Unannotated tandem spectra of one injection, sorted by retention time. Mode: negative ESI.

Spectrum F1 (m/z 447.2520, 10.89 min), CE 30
Ion m/z:
279.2339
Rel. Int.:
100

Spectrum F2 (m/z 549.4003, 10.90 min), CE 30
Ion m/z:
503.3933
Rel. Int.:
100

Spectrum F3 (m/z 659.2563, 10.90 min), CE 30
Ion m/z:
171.0050
Rel. Int.:
100

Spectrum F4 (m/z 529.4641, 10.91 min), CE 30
Ion m/z:
529.4633
Rel. Int.:
100

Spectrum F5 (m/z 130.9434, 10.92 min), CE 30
Ion m/z:
100.9332
Rel. Int.:
100

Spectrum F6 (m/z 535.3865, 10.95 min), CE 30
Ion m/z:
489.3802
Rel. Int.:
100

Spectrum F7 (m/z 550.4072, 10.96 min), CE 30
Ion m/z:
100.9341
Rel. Int.:
100

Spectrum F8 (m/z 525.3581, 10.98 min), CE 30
Ion m/z:
457.3729
Rel. Int.:
100

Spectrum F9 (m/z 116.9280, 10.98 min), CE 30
Ion m/z:
100.9259
Rel. Int.:
100

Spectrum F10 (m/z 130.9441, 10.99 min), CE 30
Ion m/z:
100.9340
Rel. Int.:
100

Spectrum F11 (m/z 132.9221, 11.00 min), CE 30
Ion m/z:
115.9182
Rel. Int.:
100

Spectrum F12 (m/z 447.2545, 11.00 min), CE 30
Ion m/z:
279.2339
Rel. Int.:
100

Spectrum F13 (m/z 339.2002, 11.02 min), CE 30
Ion m/z:
135.7891 183.0130 339.1982
Rel. Int.:
15 90 100

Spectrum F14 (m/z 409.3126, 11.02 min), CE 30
Ion m/z:
409.3093
Rel. Int.:
100

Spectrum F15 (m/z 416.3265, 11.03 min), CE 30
Ion m/z:
345.3642 416.3254
Rel. Int.:
10 100

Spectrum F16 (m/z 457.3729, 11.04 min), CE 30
Ion m/z:
295.2464 313.2561 367.3043 385.3156 457.3704
Rel. Int.:
4 14 4 100 32

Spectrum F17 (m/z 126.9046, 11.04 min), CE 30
Ion m/z:
126.9055
Rel. Int.:
100

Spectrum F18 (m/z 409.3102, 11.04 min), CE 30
Ion m/z:
409.3131
Rel. Int.:
100

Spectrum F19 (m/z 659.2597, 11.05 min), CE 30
Ion m/z:
152.9949 171.0051 179.7025
Rel. Int.:
100 68 23

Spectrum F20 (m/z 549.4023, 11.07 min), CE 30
Ion m/z:
503.4067
Rel. Int.:
100

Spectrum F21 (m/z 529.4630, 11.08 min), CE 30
Ion m/z:
529.4615
Rel. Int.:
100

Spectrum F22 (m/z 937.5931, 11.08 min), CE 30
Ion m/z:
277.2164
Rel. Int.:
100

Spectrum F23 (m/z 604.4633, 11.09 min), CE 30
Ion m/z:
604.4611
Rel. Int.:
100

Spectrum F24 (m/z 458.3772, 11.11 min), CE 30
Ion m/z:
292.4552 385.3148 386.3188 458.3793
Rel. Int.:
10 35 100 15

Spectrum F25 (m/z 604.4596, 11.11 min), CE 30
Ion m/z:
350.2376 604.4637
Rel. Int.:
17 100

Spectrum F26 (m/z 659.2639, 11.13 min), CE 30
Ion m/z:
152.9960 171.0066
Rel. Int.:
51 100

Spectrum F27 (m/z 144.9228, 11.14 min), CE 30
Ion m/z:
100.9333
Rel. Int.:
100

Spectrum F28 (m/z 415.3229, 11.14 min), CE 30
Ion m/z:
145.0283 415.3224
Rel. Int.:
31 100

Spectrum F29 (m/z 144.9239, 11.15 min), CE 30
Ion m/z:
100.9321
Rel. Int.:
100

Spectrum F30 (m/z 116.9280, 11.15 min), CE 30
Ion m/z:
100.9253
Rel. Int.:
100

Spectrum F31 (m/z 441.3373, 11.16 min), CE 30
Ion m/z:
441.3392
Rel. Int.:
100

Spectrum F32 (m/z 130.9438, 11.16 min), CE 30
Ion m/z:
100.9335
Rel. Int.:
100

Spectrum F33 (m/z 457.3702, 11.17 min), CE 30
Ion m/z:
313.2591 372.9039 385.3146 457.3725
Rel. Int.:
12 3 100 29

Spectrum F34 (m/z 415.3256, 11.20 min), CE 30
Ion m/z:
145.0295 415.3252
Rel. Int.:
74 100

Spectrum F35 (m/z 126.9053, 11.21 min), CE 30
Ion m/z:
126.9046
Rel. Int.:
100

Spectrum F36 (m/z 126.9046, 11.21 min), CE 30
Ion m/z:
126.9055
Rel. Int.:
100

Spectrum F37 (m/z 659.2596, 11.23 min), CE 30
Ion m/z:
152.9952 171.0063 277.2154
Rel. Int.:
82 100 47

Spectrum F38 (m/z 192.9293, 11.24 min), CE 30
Ion m/z:
102.9324 133.0286
Rel. Int.:
100 65

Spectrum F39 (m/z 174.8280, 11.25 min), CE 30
Ion m/z:
118.9666
Rel. Int.:
100

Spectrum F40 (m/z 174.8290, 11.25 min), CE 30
Ion m/z:
118.9647
Rel. Int.:
100

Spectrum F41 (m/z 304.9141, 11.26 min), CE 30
Ion m/z:
130.9677
Rel. Int.:
100

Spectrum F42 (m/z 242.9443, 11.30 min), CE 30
Ion m/z:
102.9701 118.9667 146.9604
Rel. Int.:
73 100 93

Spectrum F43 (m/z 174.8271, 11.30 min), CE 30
Ion m/z:
118.9659
Rel. Int.:
100

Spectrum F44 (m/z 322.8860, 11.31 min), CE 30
Ion m/z:
146.9613
Rel. Int.:
100

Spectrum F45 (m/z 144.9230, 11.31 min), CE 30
Ion m/z:
112.1203
Rel. Int.:
100

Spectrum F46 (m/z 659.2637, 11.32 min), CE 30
Ion m/z:
152.9951 171.0052
Rel. Int.:
71 100

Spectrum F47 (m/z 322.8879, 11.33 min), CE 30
Ion m/z:
102.9341 146.9606
Rel. Int.:
42 100

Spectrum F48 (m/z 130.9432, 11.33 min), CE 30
Ion m/z:
100.9340
Rel. Int.:
100

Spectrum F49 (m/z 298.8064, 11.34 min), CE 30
Ion m/z:
126.9050
Rel. Int.:
100

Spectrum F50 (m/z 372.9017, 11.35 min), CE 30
Ion m/z:
146.9611
Rel. Int.:
100

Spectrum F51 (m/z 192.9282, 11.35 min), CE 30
Ion m/z:
102.9343 133.0289 161.0247
Rel. Int.:
95 76 100

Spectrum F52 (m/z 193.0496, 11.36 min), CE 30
Ion m/z:
102.9331 133.0300
Rel. Int.:
100 73

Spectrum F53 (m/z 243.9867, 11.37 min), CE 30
Ion m/z:
227.0360
Rel. Int.:
100

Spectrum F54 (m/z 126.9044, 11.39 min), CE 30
Ion m/z:
126.9046
Rel. Int.:
100

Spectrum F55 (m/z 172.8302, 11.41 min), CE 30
Ion m/z:
110.5634
Rel. Int.:
100

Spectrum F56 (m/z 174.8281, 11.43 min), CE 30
Ion m/z:
118.9653
Rel. Int.:
100

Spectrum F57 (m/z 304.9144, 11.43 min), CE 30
Ion m/z:
146.9597 203.1674
Rel. Int.:
100 33

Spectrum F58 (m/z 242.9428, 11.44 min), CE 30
Ion m/z:
146.9607 170.0371
Rel. Int.:
100 27

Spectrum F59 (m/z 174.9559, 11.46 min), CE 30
Ion m/z:
118.9659
Rel. Int.:
100

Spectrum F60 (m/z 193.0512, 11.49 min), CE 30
Ion m/z:
133.0295
Rel. Int.:
100

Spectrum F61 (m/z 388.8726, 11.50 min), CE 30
Ion m/z:
146.9597 174.9558
Rel. Int.:
100 97

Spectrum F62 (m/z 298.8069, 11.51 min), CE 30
Ion m/z:
126.9054
Rel. Int.:
100

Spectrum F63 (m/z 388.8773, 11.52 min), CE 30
Ion m/z:
167.0727 174.9569
Rel. Int.:
30 100

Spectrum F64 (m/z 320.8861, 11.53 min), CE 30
Ion m/z:
130.9680
Rel. Int.:
100

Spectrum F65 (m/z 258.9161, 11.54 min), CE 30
Ion m/z:
102.9480
Rel. Int.:
100

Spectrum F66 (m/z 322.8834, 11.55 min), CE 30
Ion m/z:
146.9609
Rel. Int.:
100

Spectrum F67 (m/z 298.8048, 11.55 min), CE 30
Ion m/z:
126.9041
Rel. Int.:
100

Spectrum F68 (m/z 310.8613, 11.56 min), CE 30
Ion m/z:
146.9604
Rel. Int.:
100

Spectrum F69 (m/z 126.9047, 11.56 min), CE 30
Ion m/z:
126.9035
Rel. Int.:
100

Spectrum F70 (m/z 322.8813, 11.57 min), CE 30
Ion m/z:
102.9504
Rel. Int.:
100

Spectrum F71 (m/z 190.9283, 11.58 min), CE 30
Ion m/z:
102.9484
Rel. Int.:
100

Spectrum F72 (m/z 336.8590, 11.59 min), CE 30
Ion m/z:
102.9475
Rel. Int.:
100

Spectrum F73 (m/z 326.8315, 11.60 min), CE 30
Ion m/z:
102.9488 136.9082 247.6833
Rel. Int.:
94 100 54

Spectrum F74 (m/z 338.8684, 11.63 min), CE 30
Ion m/z:
102.9467 130.8881 174.8778
Rel. Int.:
90 88 100

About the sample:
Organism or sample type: Ipomoea batatas
MS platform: Shimadzu LCMS-9030
Material: leaves
Extract: 80% methanol
Method: reversed-phase C18, negative mode, Shimadzu LCMS-9030 qTOF
Strain: Atacama
This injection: number: 1; sample source: leaves Biological Replication
Project: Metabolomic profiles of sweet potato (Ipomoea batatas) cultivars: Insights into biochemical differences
